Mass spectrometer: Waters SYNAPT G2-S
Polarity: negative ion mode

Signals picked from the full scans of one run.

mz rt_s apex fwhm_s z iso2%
808.668 594 3.2e2 44 - -
254.810 594 2.5e2 65 - -
716.756 594 2.4e2 44 - -
748.703 594 2.0e2 44 - -
736.669 594 1.9e2 32 - -
798.716 598 6.7e2 48 - -
646.769 598 5.9e2 53 - -
678.800 598 5.7e2 23 - -
594.839 598 4.6e2 73 - -
526.761 598 4.4e2 45 - -
307.823 598 4.2e2 33 - -
374.820 598 4.1e2 68 - -
390.783 598 4.0e2 32 - -
780.729 598 3.7e2 40 - -
762.673 598 3.6e2 20 - -
458.775 598 3.4e2 25 - -
138.911 598 3.0e2 73 - -
236.841 598 3.0e2 40 - -
678.713 598 2.2e2 40 - -
825.798 598 1.9e2 28 - -
642.754 598 1.9e2 23 - -
328.809 601 5.9e2 56 - -
238.814 601 5.0e2 93 - -
812.682 601 3.7e2 68 - -
220.954 601 2.8e2 28 - -
279.163 601 2.7e2 144 - -
313.834 601 2.2e2 40 - -
758.733 601 2.2e2 33 - -
244.976 606 4.1e2 40 - -
338.207 606 3.5e2 28 - -
746.697 609 3.6e2 65 - -
840.763 609 2.7e2 36 - -
546.836 609 2.4e2 23 - -
432.860 609 2.2e2 33 - -
820.698 609 1.8e2 35 - -
201.859 614 8.0e2 53 - -
145.924 614 7.6e2 117 - -
125.929 614 3.5e2 109 - -
612.806 614 3.4e2 45 - -
132.901 614 2.3e2 84 - -
223.841 614 2.3e2 32 - -
141.924 618 5.7e2 100 - -
142.929 618 5.2e2 53 - -
491.358 618 2.4e2 20 - -
840.700 618 2.3e2 28 - -
236.961 618 2.3e2 61 - -
230.901 618 1.9e2 31 - -
836.678 618 1.6e2 48 - -
306.824 622 7.9e2 31 - -
296.871 622 3.3e2 33 - -
396.891 622 3.2e2 25 - -
686.747 622 2.6e2 16 - -
654.785 622 2.4e2 84 - -
266.932 622 2.2e2 20 - -
516.808 626 4.4e2 36 - -
584.809 626 4.2e2 31 - -
184.864 626 2.8e2 104 - -
294.182 626 2.2e2 120 - -
128.036 626 1.8e2 28 - -
323.105 626 1.7e2 28 - -
838.730 626 1.4e2 28 - -
668.768 629 3.3e2 16 - -
848.721 629 3.0e2 60 - -
177.904 629 2.7e2 64 - -
594.745 629 2.6e2 20 - -
731.726 629 1.8e2 31 - -
280.899 634 7.7e2 56 - -
510.881 634 3.3e2 160 - -
332.845 634 2.7e2 56 - -
824.711 634 2.0e2 28 - -
458.781 634 2.0e2 28 - -
444.889 634 1.9e2 64 - -
265.951 634 1.5e2 25 - -
365.140 638 5.8e2 36 - -
689.835 638 2.7e2 115 - -
664.825 638 2.1e2 76 - -
239.068 642 2.9e2 44 - -
774.796 642 2.8e2 97 - -
172.958 642 2.8e2 36 - -
526.768 642 1.7e2 31 - -
594.845 646 4.1e2 64 - -
668.757 646 3.7e2 28 - -
263.961 646 3.2e2 40 - -
328.904 646 3.0e2 59 - -
738.743 646 2.4e2 25 - -
350.892 646 2.1e2 56 - -
408.851 646 1.5e2 28 - -
299.149 650 3.4e2 71 - -
730.726 650 2.8e2 59 - -
560.798 650 2.7e2 33 - -
311.200 650 2.7e2 49 - -
453.924 650 2.2e2 20 - -
684.744 650 2.2e2 28 - -
432.846 654 5.5e2 20 - -
528.851 654 3.6e2 48 - -
596.837 654 2.8e2 68 - -
798.799 654 2.6e2 43 - -
574.776 654 2.2e2 56 - -
766.769 654 2.1e2 36 - -
401.916 654 2.0e2 44 - -
